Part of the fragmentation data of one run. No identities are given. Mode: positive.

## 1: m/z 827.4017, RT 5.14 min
strong (>30%): 425.1884
medium (5-30%): 216.0597 426.1915
weak (<5%): 184.0550 203.0508 209.1002 210.1046 217.0665 231.0824 317.1958 357.1969 427.1934 443.1995

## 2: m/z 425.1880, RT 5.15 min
strong (>30%): 216.0590 425.1877
medium (5-30%): 176.0233 201.0353 203.0511 217.0645
weak (<5%): 109.0750 121.0768 145.0790 147.0914 157.0800 159.0954 173.0397 187.1287 189.0325 201.1461 202.0367 209.0997 213.0718 218.0661 231.0823 234.0718

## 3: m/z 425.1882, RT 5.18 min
strong (>30%): 216.0589
medium (5-30%): 107.0586 145.0787 147.0935 161.1096 176.0264 201.0344 201.1449 203.0481 203.1606 213.0701 217.0661 423.2404 425.1876
weak (<5%): 105.0425 121.0756 133.0761 135.0931 183.0953 189.0330 231.0821 394.3063

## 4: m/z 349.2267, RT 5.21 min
strong (>30%): 349.2255
medium (5-30%): 195.0824 347.2456
weak (<5%): 293.1635

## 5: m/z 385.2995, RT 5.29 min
strong (>30%): 130.0258
medium (5-30%): 84.0141 95.0574 129.0406 131.0285 147.0536 256.2492
weak (<5%): 81.0389 83.0291 85.0124 101.0431 133.0384 133.0771 135.0943 257.2516 277.2032 337.1958

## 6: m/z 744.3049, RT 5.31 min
strong (>30%): 460.2218 492.2488 520.2442 521.2478 591.2596 592.2649 744.3044
medium (5-30%): 461.2261 462.2341 493.2548 505.2213 506.2267 515.2441 519.2353 522.2494 531.2346 532.2422 559.2333 560.2360 593.2692
weak (<5%): 487.2144 488.2184

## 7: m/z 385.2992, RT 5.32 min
strong (>30%): 130.0254
medium (5-30%): 84.0143 129.0426 147.0537 225.0264 256.2517
weak (<5%): 95.0558 101.0437 131.0283 131.0591 167.0369 223.0465

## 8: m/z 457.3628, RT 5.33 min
strong (>30%): 457.3632
medium (5-30%): 95.0563 107.0580 109.0731 119.0603 121.0759 133.0765 135.0936 145.0807 147.0943 159.0961 161.1120 163.1277 171.0964 173.0758 187.1314 201.1495 203.1279 207.1561 235.1569 439.3486 455.3452

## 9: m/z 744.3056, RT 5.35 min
strong (>30%): 460.2213 492.2489 520.2436 521.2468 591.2587 592.2656 744.3066
medium (5-30%): 184.0528 461.2263 462.2291 488.2146 493.2521 505.2208 506.2230 519.2396 522.2486 531.2361 532.2437 533.2617 559.2338 560.2386 593.2679

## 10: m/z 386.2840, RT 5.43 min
strong (>30%): 84.0135 130.0256 148.0378
medium (5-30%): 81.0391 95.0565 102.0269 103.0275 109.0730 123.0938 131.0268 268.2888 269.2914 292.2896 310.3013 311.2985
weak (<5%): 83.0544 85.0712 97.0727 107.0573 150.0416 282.3038 312.2936

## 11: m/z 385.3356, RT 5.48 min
strong (>30%): 84.0138 102.0264 130.0253 148.0384 268.2872 310.3001
medium (5-30%): 69.0365 83.0543 85.0721 95.0567 96.0532 97.0345 97.0727 109.0730 111.0911 121.0758 135.0945 269.2922 282.3026 292.2874 311.2990 385.3354

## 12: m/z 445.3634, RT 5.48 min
strong (>30%): 173.0757 175.0913 191.0884 269.1764 287.1890 409.3396 427.3505 445.3610
medium (5-30%): 95.0565 109.0736 121.0752 133.0760 135.0936 145.0786 147.0952 149.1107 157.0795 159.0948 161.1123 288.1939 428.3546 428.4213

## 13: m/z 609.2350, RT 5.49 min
strong (>30%): 549.2103 550.2161 606.4268 609.2371
medium (5-30%): 409.3459 427.3566 476.2213 477.1886 504.2154 505.2206 521.2202 533.2169 537.2449 551.2226 552.2353 593.2513 605.4255 607.4260
weak (<5%): 184.0532 478.1851 591.2563 607.2552

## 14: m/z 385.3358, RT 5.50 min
strong (>30%): 268.2866 292.2907 310.3000
medium (5-30%): 81.0383 93.0409 95.0572 97.0728 102.0263 103.0219 107.0576 109.0747 121.0770 123.0907 130.0258 148.0379 149.1112 269.2897 282.3039 293.2895 294.2701 311.2990 385.3346

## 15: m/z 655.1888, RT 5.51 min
strong (>30%): 595.1658 596.1694 597.1652
medium (5-30%): 184.0553 467.3716 495.1500 522.1370 598.1669 599.1620 626.1485 628.1431 655.1889
weak (<5%): 497.1503 523.1395 524.1379 554.1572 600.1652 621.3894 627.1570 629.1465 652.4420 653.4252

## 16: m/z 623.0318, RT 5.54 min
strong (>30%): 477.9858 540.0045 623.0327
medium (5-30%): 269.9232 289.9313 331.9442 351.9504 393.9633 413.9704 415.9665 455.9837 457.9789 475.9908 541.0061 545.2167 546.2195 558.0152 573.2134 605.2405 606.2417 607.2525 621.3981

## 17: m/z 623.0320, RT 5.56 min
strong (>30%): 477.9859 540.0044 623.0319
medium (5-30%): 289.9319 331.9451 351.9523 393.9634 413.9716 415.9667 455.9830 475.9904 541.0060 558.0149 621.4012
weak (<5%): 333.9400 457.9795 545.2177 605.2413

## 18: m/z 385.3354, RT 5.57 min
strong (>30%): 268.2881 292.2864 310.2988
medium (5-30%): 81.0409 83.0530 95.0575 96.0524 97.0365 105.0421 107.0584 123.0915 282.3082 311.2933 325.3058 345.2107 383.2769 383.3413

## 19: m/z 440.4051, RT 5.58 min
strong (>30%): 283.2513 340.3122 440.4050
medium (5-30%): 95.0568 102.0628 109.0740 119.0583 123.0903 133.0769 135.0925 147.0940 149.1102 159.0979 161.1115 173.1122 175.1273 189.1440 284.2554 300.2792 341.3154
weak (<5%): 107.0583 203.1252

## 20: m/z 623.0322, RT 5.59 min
strong (>30%): 477.9865 540.0042 623.0313
medium (5-30%): 289.9311 331.9443 351.9522 393.9639 413.9705 415.9667 455.9831 457.9786 475.9896 541.0074 545.2177 558.0152 573.2099 605.2399 606.2435 621.3978
weak (<5%): 353.9464 478.9876 546.2203

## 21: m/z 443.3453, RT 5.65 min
strong (>30%): 340.3129 440.3852 441.3903 443.3440
medium (5-30%): 95.0565 107.0579 109.0735 119.0599 121.0773 123.0910 133.0766 135.0930 145.0798 147.0939 149.1099 159.0958 161.1094 175.0923 283.2509 341.3165 425.3339 428.4208

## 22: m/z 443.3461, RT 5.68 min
strong (>30%): 440.3842 441.3867
medium (5-30%): 105.0415 109.0736 119.0603 121.0746 133.0775 135.0933 145.0791 147.0942 149.1104 157.0792 159.0945 187.1292 201.1468 428.4193 443.3424
weak (<5%): 107.0591 175.1277 199.1288 283.2500 425.3311

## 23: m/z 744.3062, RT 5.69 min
strong (>30%): 591.2603 592.2639
medium (5-30%): 184.0549 460.2225 461.2277 492.2495 493.2572 505.2202 519.2374 520.2454 521.2493 531.2371 532.2410 559.2297 560.2331 593.2685 744.3064
weak (<5%): 109.0744 515.2412 533.2500 561.2379 685.2927

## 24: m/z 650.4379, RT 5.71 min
strong (>30%): 184.0543
medium (5-30%): 177.0349 185.0585 647.4139 650.4383
weak (<5%): 86.0665 109.0735 124.9743 137.1072 173.1131 175.1298 177.1442 178.0427 189.1443 195.0452 201.1481 203.1614 259.1576 409.3400 437.3327 511.3949 648.4184

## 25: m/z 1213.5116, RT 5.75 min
strong (>30%): 607.2551 608.2589
medium (5-30%): 609.2647
weak (<5%): 610.2676

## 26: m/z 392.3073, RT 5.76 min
strong (>30%): 262.1646
medium (5-30%): 159.0968 164.0828 178.0995 250.1613 263.1690 375.2982
weak (<5%): 95.0567 147.0958 150.0678 276.1779 374.2959

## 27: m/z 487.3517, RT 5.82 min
strong (>30%): 469.3278 487.3565
medium (5-30%): 107.0582 423.3203 470.3313 485.1075 485.3179 485.3571
weak (<5%): 109.0749 121.0744 135.0572 149.1109 159.0972 161.1101 165.0706 203.1264 217.1039 381.2755 424.3293 425.3394 471.3367 484.3437

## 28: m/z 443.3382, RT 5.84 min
strong (>30%): 95.0563 107.0587 119.0594 121.0746 123.0917 133.0782 135.0937 137.1094 145.0794 147.0939 149.1093 159.0960 161.1118 173.0757 187.1296 191.0860 199.1303 407.3279 428.4182 440.3841 441.3303 441.3864

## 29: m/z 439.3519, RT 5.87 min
strong (>30%): 189.1453 191.1608 203.1625
medium (5-30%): 95.0562 107.0581 109.0740 119.0592 121.0755 123.0899 133.0764 135.0931 147.0934 149.1103 161.1113 163.1269 175.1282 187.1302 192.1632 201.1470 204.1646 205.1770 439.3527

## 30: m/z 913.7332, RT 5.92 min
strong (>30%): 191.1611 203.1616 249.1705 411.3570 412.3598 439.3519 440.3556
medium (5-30%): 163.1276 177.1450 189.1458 192.1646 204.1654 205.1778 207.1588 217.1784 221.1757 235.1542 247.1546 250.1736 393.3471 441.3587 457.3619

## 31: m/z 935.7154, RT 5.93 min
strong (>30%): 479.3465 480.3490 481.2891
medium (5-30%): 481.3531 482.2932 497.3582
weak (<5%): 184.0540 191.1593 315.2227 383.3150 465.3162 477.3381 483.2963 483.3447 498.3621 609.2746 610.2793 933.5460 933.6014

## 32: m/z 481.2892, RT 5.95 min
strong (>30%): 355.2159 481.2887
medium (5-30%): 356.2200
weak (<5%): 109.0375 139.0531 140.0464 168.0465 357.2210 373.2272 374.2291 383.3271 384.3267 479.3456

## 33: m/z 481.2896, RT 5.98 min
strong (>30%): 355.2164 481.2891
medium (5-30%): 356.2209 479.3444
weak (<5%): 109.0740 140.0463 153.0685 161.0734 165.0696 168.0451 179.0878 357.2213 373.2275 383.3224 415.3469 478.3430

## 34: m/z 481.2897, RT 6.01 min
strong (>30%): 355.2167 481.2883
medium (5-30%): 168.0448 356.2204 478.3338 479.3430
weak (<5%): 83.0536 97.0355 97.0710 109.0751 124.0928 138.0319 140.0468 141.0507 145.0803 153.0684 163.1274 167.0479 187.0570 373.2231 383.3166 415.3475

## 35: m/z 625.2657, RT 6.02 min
strong (>30%): 622.0285
medium (5-30%): 477.9860 538.2554 540.0035 565.2435 623.0315 623.2505 625.2646
weak (<5%): 331.9443 393.9623 413.9707 415.9665 455.9819 466.2318 475.9881 521.2529 539.2585 541.0059 558.0141 566.2481 605.2388 607.2556

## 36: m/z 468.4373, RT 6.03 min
strong (>30%): 311.2849 368.3448 468.4378
medium (5-30%): 102.0632 312.2885 328.3109 369.3473 453.3333 465.3330
weak (<5%): 84.0498 85.0332 103.0667 123.0920 128.0810 184.1512 313.2925 329.3156 370.3481 394.3607 412.3727 454.3347 466.3319

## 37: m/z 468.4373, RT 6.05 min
strong (>30%): 311.2838 368.3442 468.4373
medium (5-30%): 102.0635 312.2863 328.3112 369.3477 453.3293
weak (<5%): 81.0389 85.0353 123.0915 128.0823 149.1087 175.1295 184.1512 313.2930 329.3159 370.3536 412.3698 454.3308 465.3299 466.3353

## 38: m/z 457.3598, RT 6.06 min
strong (>30%): 421.3412 455.3475
medium (5-30%): 95.0569 119.0589 121.0753 133.0785 147.0947 149.1096 159.0959 173.1121 175.1277 187.1286 189.1438 193.1390 215.1262 403.3328 422.3449 437.3372 439.3485 440.3571
weak (<5%): 123.0909 135.0928

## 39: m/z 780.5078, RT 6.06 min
strong (>30%): 184.0540 467.3674
medium (5-30%): 95.0573 185.0583 313.2628 468.3730 479.3681 493.3793 571.4735 572.4739 587.4648 589.4810 759.5728 777.5179 777.5515 778.5196
weak (<5%): 121.0757 186.0601 239.2210 275.1887 480.3706 590.4934

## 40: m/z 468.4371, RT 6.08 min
strong (>30%): 311.2839 368.3446 468.4373
medium (5-30%): 102.0638 312.2876 328.3141 369.3482 453.3330 465.3280
weak (<5%): 81.0382 84.0513 85.0331 95.0573 107.0579 109.0731 123.0911 184.1511 329.3104 370.3585 412.3727 454.3347 466.3329

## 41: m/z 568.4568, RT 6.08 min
strong (>30%): 368.3453
medium (5-30%): 102.0629 123.0918 311.2843 312.2876 369.3483 394.3625 568.4539
weak (<5%): 81.0390 95.0556 124.0947 128.0809 284.2816 328.3117 370.3497 395.3673 450.4258 467.3664 468.3720 565.4390 566.3681 566.4445

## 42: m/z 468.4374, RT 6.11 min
strong (>30%): 311.2845 368.3452 468.4362
medium (5-30%): 102.0636 312.2876 328.3114 329.3153 369.3489
weak (<5%): 85.0335 95.0563 109.0725 121.0769 123.0919 128.0824 161.1110 163.1263 313.2940 370.3528 394.3686 412.3730 453.3325 465.3344

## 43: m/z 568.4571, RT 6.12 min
strong (>30%): 368.3446
medium (5-30%): 123.0918 311.2849 312.2866 369.3479 394.3614 568.4554
weak (<5%): 81.0396 83.0552 84.0517 95.0556 102.0627 124.0946 284.2825 328.3091 370.3506 395.3611 467.3695 565.3701 565.4387 566.4050 566.4490

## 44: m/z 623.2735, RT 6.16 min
strong (>30%): 477.9863 531.2373 536.2396 540.0049 549.2481 558.0163 591.2596 623.2812
medium (5-30%): 331.9445 393.9638 413.9732 415.9667 455.9842 475.9905 519.2363 532.2393 537.2429 541.0079 550.2518 559.2328 573.2132 592.2628

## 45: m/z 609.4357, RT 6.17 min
strong (>30%): 393.3449 411.3556 607.2546
medium (5-30%): 147.0940 157.0791 159.0948 173.1124 175.0915 253.1830 383.3609 394.3485 412.3604 429.3687 501.2242 502.2314 529.2217 547.2317 548.2391 550.2562 589.2448 590.2477 591.2581

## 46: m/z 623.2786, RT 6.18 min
strong (>30%): 477.9849 540.0042 558.0152 591.2599 623.2833
medium (5-30%): 331.9446 351.9511 393.9639 413.9708 415.9674 455.9829 475.9892 531.2364 532.2414 536.2402 541.0073 549.2475 559.2339 560.2347 573.2139 592.2615 621.2718

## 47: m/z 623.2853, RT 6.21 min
strong (>30%): 477.9868 540.0036 591.2598 623.2850
medium (5-30%): 331.9442 351.9530 393.9645 413.9705 415.9663 455.9839 475.9908 531.2382 532.2426 536.2405 541.0058 549.2501 550.2534 558.0151 559.2335 561.2462 592.2637 621.2717

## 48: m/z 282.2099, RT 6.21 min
strong (>30%): 134.0723 282.2097
medium (5-30%): 135.0754 210.1113 211.1182
weak (<5%): 106.0366 116.0810 148.0899

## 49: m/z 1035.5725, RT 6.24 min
strong (>30%): 593.2758 594.2776 1035.5669
medium (5-30%): 259.1557 489.2084 561.2657 595.2823 693.3627 969.5760 970.5811 971.5858 1002.5743 1003.5760 1004.5807
weak (<5%): 528.2657 545.2677 591.2641 637.2991 676.3570 694.3677 709.3583 766.4345

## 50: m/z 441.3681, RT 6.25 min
strong (>30%): 95.0564 107.0580 109.0736 119.0594 121.0754 123.0907 133.0761 135.0935 147.0943 149.1099 159.0950 163.1274 175.1272 177.1445 187.1283 189.1451 191.1603 201.1459 203.1600 219.1577 405.3442 439.3141

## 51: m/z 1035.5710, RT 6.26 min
strong (>30%): 593.2756 594.2782 1035.5732
medium (5-30%): 259.1557 489.2082 561.2661 591.2581 592.2624 595.2812 694.3748 969.5778 970.5790 1002.5700 1003.5769
weak (<5%): 260.1578 528.2664 533.2534 637.2964 733.4346 937.5852 971.5814 1004.5688

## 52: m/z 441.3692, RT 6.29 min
strong (>30%): 95.0571 109.0739 121.0749 133.0776 135.0931 149.1099 175.1282 177.1442 189.1455 191.1602 203.1619 219.1592 439.3128
medium (5-30%): 107.0583 119.0593 137.1095 147.0949 161.1123 163.1265 205.1778 233.1762 405.3412

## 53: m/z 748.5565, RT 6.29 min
strong (>30%): 184.0553 260.2233 412.3338 534.4839 535.4897 552.4972 589.4834
medium (5-30%): 261.2089 262.2437 272.2441 276.2220 277.2036 280.2536 313.2642 411.3540 413.3363 429.3655 467.3709 507.4015 514.4603 566.4748 590.4934

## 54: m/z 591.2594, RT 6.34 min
strong (>30%): 591.2596
medium (5-30%): 531.2380 532.2412 533.2520 534.2560 589.4428
weak (<5%): 319.2151 411.3590 447.2129 459.2150 460.2201 461.2307 473.2274 474.2387 487.2469 488.2498 505.2211 506.2256 547.2720 563.2612 564.2361 565.2762

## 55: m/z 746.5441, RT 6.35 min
strong (>30%): 184.0549 260.2244 272.2460 274.2412 275.2247 280.2521 292.2513 534.4863 546.4895 564.4976
medium (5-30%): 131.0596 245.2120 247.2270 257.2123 273.2487 528.4749 532.4727 535.4872 547.4907 552.4994 565.5015 566.4811

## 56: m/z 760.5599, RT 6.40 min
strong (>30%): 138.0685 184.0541 272.2439 308.2486 411.3574 412.3580 429.3691
medium (5-30%): 171.0803 189.0926 257.2151 274.2400 275.2273 290.2379 291.2307 292.2510 430.3695 505.3860 528.4670 546.4809 562.4786 580.4932 603.5322

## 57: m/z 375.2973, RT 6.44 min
strong (>30%): 157.0788 209.1150 235.1321 249.1485 250.1563 251.1641 375.2966
medium (5-30%): 83.0559 193.0820 194.0891 195.0985 196.1034 197.1146 207.1012 208.1078 210.1214 211.1299 221.1153 222.1215 223.1305 234.1258 236.1362

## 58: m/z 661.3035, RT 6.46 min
strong (>30%): 473.2307 515.2398 575.2622 576.2676 661.3010
medium (5-30%): 208.1864 459.2140 460.2193 461.2232 474.2309 487.2462 488.2505 516.2478 520.5032 547.2676 548.2749 601.2864 602.2782 658.4628 659.4537
weak (<5%): 517.2570 577.2703

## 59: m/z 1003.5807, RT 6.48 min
strong (>30%): 259.1572 937.5833 970.5837 971.5869 1003.5823
medium (5-30%): 260.1613 443.2335 489.2395 513.2374 515.2584 529.2743 677.3685 693.3577 694.3760 695.3718 733.4271 734.4390 938.5866 939.5900 968.5640 972.5905 1001.5568

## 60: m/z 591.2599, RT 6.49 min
strong (>30%): 177.0350 591.2598
medium (5-30%): 145.0068 531.2378 532.2405 533.2518 534.2529
weak (<5%): 178.0375 321.2292 350.1137 459.2199 460.2266 461.2244 473.2304 487.2451 488.2518 505.2240 515.2496 547.2704 563.2651 588.4382 589.4167

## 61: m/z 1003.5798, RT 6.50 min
strong (>30%): 259.1555 937.5832 970.5836 971.5831 1003.5807
medium (5-30%): 260.1589 271.1052 443.2347 489.2420 515.2589 529.2783 677.3741 694.3639 733.4290 938.5942 939.5981 968.5723 969.5689 972.5888 973.5999 1001.5626 1001.6688

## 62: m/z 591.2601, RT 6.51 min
strong (>30%): 177.0347 533.2551 591.2601
medium (5-30%): 145.0058 178.0383 264.0712 321.2297 460.2221 531.2389 534.2534 588.4426 589.4084 589.4417
weak (<5%): 222.0571 350.1135 411.3495 461.2299 505.2164 530.4175 532.2488 535.2526 565.2812

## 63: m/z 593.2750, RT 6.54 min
strong (>30%): 593.2747
medium (5-30%): 177.0329 533.2540 534.2581 590.4012 590.4308 591.2585 591.4189 591.4540
weak (<5%): 121.0779 178.0385 264.0698 350.1098 431.1840 447.2133 460.2195 461.2297 505.2244 531.2312 532.2480 535.2594 572.4390

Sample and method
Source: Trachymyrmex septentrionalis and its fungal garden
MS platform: impact HD
Run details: latitude and longitude as deposited: 35.86 N, 78.76 W; extract: dichloromethane:methanol 2:1; material: fungus garden
Dataset: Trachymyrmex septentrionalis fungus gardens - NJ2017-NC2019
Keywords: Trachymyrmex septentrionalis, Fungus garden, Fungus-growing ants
